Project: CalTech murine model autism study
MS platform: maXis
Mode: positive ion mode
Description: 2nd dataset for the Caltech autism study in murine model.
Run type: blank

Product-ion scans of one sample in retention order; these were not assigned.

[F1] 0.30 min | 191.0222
{"moz": [130.999,145.007,181.022,172.987,144.961,98.977,163.011,167.970,184.071,133.062,142.951,174.969,181.966,149.011,158.936,164.033,115.048,182.034], "h": [100,62,56,53,45,37,32,32,32,31,31,30,29,28,26,24,23,23]}

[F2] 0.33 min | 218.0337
{"moz": [177.007,195.017,98.975,116.986,158.995,158.011,134.996,140.002,174.986,155.974,173.984,153.007,156.973,192.983,175.986,132.959,190.980,210.993], "h": [100,87,68,46,45,28,20,18,16,11,11,9,7,6,6,6,5,5]}

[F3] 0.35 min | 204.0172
{"moz": [98.974,176.986,158.970,134.997,158.010,102.966,132.958,175.019,181.004,162.961,120.954,116.988,123.985,139.987,156.973,163.971,181.029,163.018], "h": [100,78,42,26,21,19,18,16,15,15,14,13,13,13,13,13,13,12]}

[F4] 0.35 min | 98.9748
{"moz": [98.975,99.037], "h": [100,2]}

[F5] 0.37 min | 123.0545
{"moz": [123.056,80.051,119.524], "h": [100,21,10]}

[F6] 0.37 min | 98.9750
{"moz": [98.975,98.050,97.966,97.992], "h": [100,3,2,2]}

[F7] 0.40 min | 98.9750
{"moz": [98.974,99.112], "h": [100,2]}

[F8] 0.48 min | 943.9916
{"moz": [943.986,829.705,129.071,794.738,702.813,578.759,717.811,489.028,801.042,540.316,907.802,796.724,682.668,800.187,803.846], "h": [100,13,8,7,6,5,5,4,4,3,3,3,3,3,2]}

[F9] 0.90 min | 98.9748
{"moz": [98.975,98.057], "h": [100,3]}

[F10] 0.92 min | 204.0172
{"moz": [98.974,176.979,158.974,177.007,163.018,195.016,150.966,132.959,144.980,162.991,140.003,181.032,181.009,116.985,156.002,121.964,159.010,172.961], "h": [100,67,60,57,54,50,36,33,31,29,25,25,22,21,20,19,16,13]}

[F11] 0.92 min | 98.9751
{"moz": [98.975,79.079], "h": [100,2]}

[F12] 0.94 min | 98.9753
{"moz": [98.975], "h": [100]}

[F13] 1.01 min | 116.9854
{"moz": [98.975,116.986,105.039], "h": [100,45,13]}

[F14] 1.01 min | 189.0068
{"moz": [189.009,116.987,98.973,161.012,124.027,165.006,119.979,126.002,152.983,86.972,153.007,183.020,100.969,116.960,117.990,134.997,141.954,128.987], "h": [100,78,32,27,25,25,23,23,23,22,20,20,18,18,18,17,17,14]}

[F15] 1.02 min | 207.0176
{"moz": [207.020,98.976,183.025,162.972,189.006,116.985,123.962,166.965,167.066,178.081,170.971,160.964,160.938,188.913,159.982,176.995,146.994,203.010], "h": [100,42,27,22,22,21,19,19,18,15,14,14,13,13,12,12,12,12]}

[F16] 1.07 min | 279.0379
{"moz": [177.006,195.020,98.976,158.995,237.030,134.998,196.020,123.115,189.004,260.944,194.978,175.024,243.140,202.972,144.958,178.003,216.996,202.931], "h": [100,74,65,29,25,17,17,16,15,13,13,10,10,10,9,9,9,9]}

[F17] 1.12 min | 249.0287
{"moz": [207.016,189.005,98.975,100.994,225.038,142.998,221.002,141.004,189.133,179.023,217.071,231.929,144.006,175.976,204.972,100.968,134.992,207.993], "h": [100,35,14,13,12,10,9,8,8,7,7,6,6,6,6,6,6,6]}

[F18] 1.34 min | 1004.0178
{"moz": [943.988,944.996,729.299,377.903,859.847,615.781,919.940,644.974,751.236,743.444,847.821,912.745,496.782,629.824,430.758,583.745,670.009,749.609], "h": [100,18,16,13,12,10,10,10,10,9,9,8,7,7,7,7,7,7]}

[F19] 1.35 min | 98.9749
{"moz": [98.975,98.074], "h": [100,1]}

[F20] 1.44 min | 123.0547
{"moz": [123.054,79.052], "h": [100,6]}

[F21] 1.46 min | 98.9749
{"moz": [98.975,99.000], "h": [100,3]}

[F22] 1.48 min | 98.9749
{"moz": [98.974,96.533,87.004], "h": [100,5,4]}

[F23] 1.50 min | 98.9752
{"moz": [98.976,99.065,98.057,98.907], "h": [100,5,4,3]}

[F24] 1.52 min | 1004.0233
{"moz": [943.998,944.993,824.176,779.274,711.733,944.065,943.018,808.675,945.980,947.312,803.741,813.374,945.183,803.054,935.111], "h": [100,39,13,12,9,9,9,7,7,7,6,6,6,5,5]}

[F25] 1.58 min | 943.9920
{"moz": [943.985,463.006,575.187,699.945,339.003,456.058,558.935,268.155,460.928,685.055,622.818,651.877,739.816,794.779,635.876,922.029], "h": [100,10,9,9,8,8,8,8,8,7,7,5,5,5,4,4]}

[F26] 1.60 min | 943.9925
{"moz": [943.983,348.828,729.788,924.008,940.428,83.022,823.169,595.977,803.410,241.142,604.667,724.640,910.566,754.883,690.816,717.797,612.943,850.769], "h": [100,9,9,9,8,7,7,7,7,7,6,6,6,6,5,5,5,5]}

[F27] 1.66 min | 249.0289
{"moz": [207.017,189.006,225.029,225.000,152.952,190.016,226.951,161.015,232.159,224.016,100.989,207.067,174.966,208.016,209.028,172.989,239.053,149.932], "h": [100,61,38,21,16,15,14,13,13,12,10,10,10,10,10,9,9,8]}

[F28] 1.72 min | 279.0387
{"moz": [177.007,195.017,98.976,158.996,237.030,116.983,255.030,207.016,189.004,276.999,194.992,165.160,237.966,254.989,262.128,155.976,149.022,132.948], "h": [100,84,75,56,42,24,19,14,13,11,10,10,10,8,8,8,7,7]}

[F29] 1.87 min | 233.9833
{"moz": [192.975,132.960,191.973,174.970,189.006,165.005,207.024,142.960,150.967,204.982,135.013,193.033,207.048,212.975,163.060,143.006,189.034,202.122], "h": [100,58,52,52,27,25,22,19,18,17,17,15,15,15,14,14,14,14]}

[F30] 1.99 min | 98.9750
{"moz": [98.976], "h": [100]}

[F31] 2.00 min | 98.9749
{"moz": [98.975,99.040,98.069], "h": [100,3,2]}

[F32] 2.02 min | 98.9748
{"moz": [98.974], "h": [100]}

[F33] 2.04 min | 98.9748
{"moz": [98.974,98.948], "h": [100,3]}

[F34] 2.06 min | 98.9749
{"moz": [98.974,98.096], "h": [100,2]}

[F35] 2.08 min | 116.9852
{"moz": [98.975,116.985,75.026,74.931], "h": [100,54,10,7]}

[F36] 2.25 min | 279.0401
{"moz": [98.974,195.017,158.994,177.006,207.018,219.015,197.022,116.985,257.036,217.090,255.041,196.012,131.003,204.949,230.936,212.952,254.020,277.183], "h": [100,67,43,40,27,27,15,14,14,13,12,12,11,11,11,10,10,10]}

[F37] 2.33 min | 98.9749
{"moz": [98.975,74.954,88.956], "h": [100,3,2]}

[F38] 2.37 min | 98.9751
{"moz": [98.974], "h": [100]}

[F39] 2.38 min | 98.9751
{"moz": [98.975,97.970], "h": [100,1]}

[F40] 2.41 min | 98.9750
{"moz": [98.974,90.946], "h": [100,3]}

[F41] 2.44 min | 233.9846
{"moz": [192.979,132.958,174.964,193.004,207.023,172.986,205.995,205.111,150.966,161.980,197.981,131.967,131.945,160.991,216.941,129.989,119.015,173.031], "h": [100,49,48,34,25,20,20,17,16,14,14,14,13,12,12,11,10,10]}

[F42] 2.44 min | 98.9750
{"moz": [98.975,99.040], "h": [100,4]}

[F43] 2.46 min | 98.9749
{"moz": [98.975,90.003], "h": [100,9]}

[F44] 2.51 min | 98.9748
{"moz": [98.975,99.043,98.951], "h": [100,6,1]}

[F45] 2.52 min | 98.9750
{"moz": [98.975,98.096], "h": [100,4]}

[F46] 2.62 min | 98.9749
{"moz": [98.975,99.036], "h": [100,2]}

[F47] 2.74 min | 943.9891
{"moz": [943.993,628.754,717.053,140.067,508.801,722.480,812.662,924.362,567.775,630.776,736.953,825.851,612.984,700.578,782.845,940.759,708.891,630.831], "h": [100,5,5,4,4,4,4,4,3,3,3,3,3,3,3,3,3,2]}

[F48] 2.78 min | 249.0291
{"moz": [189.007,207.015,225.027,98.975,207.071,241.071,165.014,171.063,175.992,128.991,221.052,227.023,146.997,238.884,153.003,236.057,238.028], "h": [100,84,31,26,11,10,8,8,8,8,8,8,7,7,6,5,5]}

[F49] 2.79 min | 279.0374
{"moz": [177.006,195.014,98.974,158.996,134.997,260.047,189.018,207.019,237.030,260.953,255.039,217.958,239.043,99.976,165.159,190.015,201.927,218.944], "h": [100,81,79,45,33,16,16,16,16,15,13,12,11,11,10,10,9,9]}

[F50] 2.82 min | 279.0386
{"moz": [195.017,177.008,98.973,237.031,116.987,158.996,219.017,224.981,233.134,119.002,134.997,204.089,176.020,196.019,191.084,235.046,142.015,215.937], "h": [100,92,48,40,36,32,23,17,17,13,12,12,12,11,11,11,10,10]}

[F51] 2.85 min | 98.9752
{"moz": [98.974,97.968], "h": [100,2]}

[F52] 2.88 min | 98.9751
{"moz": [98.975,98.056,98.899,99.278], "h": [100,5,3,2]}

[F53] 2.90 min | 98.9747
{"moz": [98.975,98.096], "h": [100,4]}

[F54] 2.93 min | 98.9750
{"moz": [98.975,81.606,96.533], "h": [100,5,4]}

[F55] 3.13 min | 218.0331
{"moz": [195.019,177.007,98.975,158.995,158.014,156.976,184.018,116.984,177.952,170.970,151.001,139.999,183.009,173.982,189.977,192.005,153.008,206.098], "h": [100,85,83,67,15,13,12,12,11,9,8,8,8,8,8,8,7,7]}

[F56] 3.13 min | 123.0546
{"moz": [123.053,101.010], "h": [100,6]}

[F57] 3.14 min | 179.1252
{"moz": [119.049,179.125,91.055,113.966,120.057,176.028,101.949,165.007,88.951,98.973,118.939,140.991,163.018], "h": [100,69,18,10,10,9,8,8,7,7,7,7,6]}

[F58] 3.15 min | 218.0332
{"moz": [177.008,195.019,158.996,116.985,98.975,156.977,174.988,176.023,173.027,185.037,177.959,158.935,182.975,171.967,181.159,194.934,134.996,201.148], "h": [100,97,83,65,63,27,23,11,8,8,8,8,8,7,7,7,6,6]}

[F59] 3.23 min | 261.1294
{"moz": [177.008,98.975,195.019,261.126,158.993,237.028,200.022,218.033,140.003,257.096,203.031,146.950,141.003,218.089,180.973,217.186,115.010,218.942], "h": [100,99,85,67,21,21,19,19,18,13,12,11,11,10,9,9,8,8]}

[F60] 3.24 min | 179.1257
{"moz": [179.125,119.048,116.988,91.052,118.856,140.040,79.003,108.060,138.086,161.970,137.095,158.011,151.005,141.935,120.047,107.020], "h": [100,55,26,24,23,22,20,17,17,15,14,13,11,11,10,8]}

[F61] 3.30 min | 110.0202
{"moz": [78.001,87.005,90.006,96.008,100.948], "h": [100,59,28,27,12]}

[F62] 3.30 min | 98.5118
{"moz": [96.008,87.003], "h": [100,92]}

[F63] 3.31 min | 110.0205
{"moz": [98.512,87.003,97.515,107.503,87.506,96.005,108.017,99.241,89.503,100.375], "h": [100,66,37,13,12,11,9,7,4,4]}

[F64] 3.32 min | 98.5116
{"moz": [87.004,97.002,86.006,87.865], "h": [100,91,61,24]}

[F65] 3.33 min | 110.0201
{"moz": [87.004,96.009,99.014,98.013], "h": [100,79,51,24]}

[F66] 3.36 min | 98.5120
{"moz": [87.005,96.007,77.997,90.944,87.104], "h": [100,83,63,46,40]}

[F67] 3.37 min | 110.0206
{"moz": [96.009,87.006,78.001,98.016,99.013,90.006,98.974], "h": [100,71,70,54,32,22,12]}

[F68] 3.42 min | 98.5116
{"moz": [87.004,77.999,88.024,96.010], "h": [100,58,19,16]}

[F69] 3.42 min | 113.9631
{"moz": [113.964,90.948], "h": [100,16]}

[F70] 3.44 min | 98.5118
{"moz": [87.005,96.008,77.998,85.998,95.994,96.998], "h": [100,76,40,23,18,17]}

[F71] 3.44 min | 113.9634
{"moz": [113.963,90.946], "h": [100,11]}

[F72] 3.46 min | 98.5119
{"moz": [96.009,87.004,86.006,90.006], "h": [100,75,12,12]}

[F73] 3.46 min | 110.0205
{"moz": [87.005,96.009,99.011,90.010,82.996,110.022,77.997,98.014,101.005], "h": [100,81,47,29,28,23,21,19,17]}

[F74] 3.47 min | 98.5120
{"moz": [87.003,79.019,96.010,77.998], "h": [100,16,14,12]}
